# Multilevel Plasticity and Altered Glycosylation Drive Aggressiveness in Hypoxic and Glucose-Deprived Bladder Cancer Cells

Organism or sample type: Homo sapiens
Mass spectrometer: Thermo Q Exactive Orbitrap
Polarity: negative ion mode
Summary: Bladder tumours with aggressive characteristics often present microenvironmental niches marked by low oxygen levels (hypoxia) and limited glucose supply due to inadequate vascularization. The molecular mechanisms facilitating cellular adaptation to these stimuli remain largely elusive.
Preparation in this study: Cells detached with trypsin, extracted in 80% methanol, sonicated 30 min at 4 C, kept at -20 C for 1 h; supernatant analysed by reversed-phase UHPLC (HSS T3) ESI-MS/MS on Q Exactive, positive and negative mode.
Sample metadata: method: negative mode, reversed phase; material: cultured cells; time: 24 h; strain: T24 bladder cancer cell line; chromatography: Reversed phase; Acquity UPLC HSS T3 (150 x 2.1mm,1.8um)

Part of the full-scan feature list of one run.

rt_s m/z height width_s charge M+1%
752 188.0212 4.7e4 37 - -
754 179.8649 1.0e5 46 - -
754 522.3239 9.3e4 17 - -
755 599.5027 6.3e5 18 1 36
755 571.4712 4.6e5 12 - -
755 572.4814 1.8e5 17 - -
755 127.9259 1.0e5 7 - -
755 544.4522 9.4e4 13 - -
755 116.9330 7.7e4 10 - -
755 554.4805 7.2e4 8 - -
755 124.0337 4.6e4 8 - -
756 381.2330 5.4e5 17 1 26
756 156.9909 6.1e4 8 - -
758 321.2115 5.0e5 16 1 19
758 582.5125 1.2e5 16 - -
758 224.8565 1.1e5 25 - -
758 229.9978 5.2e4 67 - -
758 188.9352 5.0e4 14 - -
759 171.9000 1.3e5 68 - -
759 222.0060 9.2e4 27 - -
759 224.8775 6.8e4 29 - -
759 778.5616 6.2e4 13 - -
760 507.7063 2.3e5 30 2 52
760 257.8384 1.0e5 29 - -
760 573.4866 6.1e4 13 - -
760 742.5415 5.0e4 9 - -
761 278.8210 2.3e5 37 - -
761 290.8072 1.9e5 33 - -
761 597.3068 1.7e5 80 - -
761 865.5059 1.6e5 41 1 57
761 446.2597 1.2e5 18 - -
761 520.7140 1.1e5 43 - -
761 326.7673 8.4e4 34 - -
761 380.6869 8.1e4 12 - -
761 460.7657 7.7e4 39 - -
761 312.7892 7.4e4 29 - -
761 774.5398 6.6e4 31 - -
761 523.6926 6.2e4 8 - -
761 325.0898 6.0e4 41 - -
761 210.8494 5.7e4 21 - -
